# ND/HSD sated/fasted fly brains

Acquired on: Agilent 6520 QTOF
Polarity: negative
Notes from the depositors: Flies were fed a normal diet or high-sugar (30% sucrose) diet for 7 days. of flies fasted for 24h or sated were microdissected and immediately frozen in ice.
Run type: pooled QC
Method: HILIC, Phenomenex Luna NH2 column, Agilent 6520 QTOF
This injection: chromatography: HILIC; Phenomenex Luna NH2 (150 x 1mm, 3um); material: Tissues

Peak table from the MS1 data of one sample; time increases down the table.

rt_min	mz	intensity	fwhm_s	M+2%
12.40	402.854	9.5e2	7	-
12.40	426.898	9.3e2	5	-
12.40	234.968	9.3e2	6	-
12.40	422.815	9.2e2	11	-
12.40	370.918	8.9e2	17	-
12.43	207.113	1.9e3	29	-
12.43	99.044	1.4e3	23	-
12.43	632.972	1.3e3	18	-
12.43	404.846	1.0e3	16	-
12.43	165.020	1.0e3	18	-
12.43	137.076	1.0e3	13	-
12.43	264.970	8.8e2	27	-
12.43	366.931	8.7e2	18	-
12.43	412.937	8.4e2	9	-
12.43	492.854	8.3e2	23	-
12.43	331.037	7.9e2	12	-
12.43	462.805	7.5e2	6	-
12.43	556.816	7.4e2	6	-
12.43	480.982	6.8e2	7	-
12.45	306.980	2.4e3	27	-
12.45	262.976	2.2e3	26	-
12.45	341.030	1.8e3	24	-
12.45	470.977	1.5e3	13	-
12.45	320.938	1.3e3	15	-
12.45	450.939	1.0e3	10	-
12.45	178.028	9.1e2	15	-
12.45	283.307	9.1e2	24	-
12.45	210.974	8.8e2	15	-
12.45	412.862	7.7e2	16	-
12.45	510.810	6.8e2	15	-
12.47	352.901	1.7e3	7	-
12.47	388.069	1.6e3	19	-
12.47	143.063	1.6e3	28	-
12.47	256.971	1.2e3	11	-
12.47	143.149	1.1e3	25	-
12.47	468.820	1.1e3	25	-
12.47	462.965	9.6e2	17	-
12.47	233.968	8.9e2	14	-
12.47	434.902	8.0e2	18	-
12.48	224.066	1.1e3	21	-
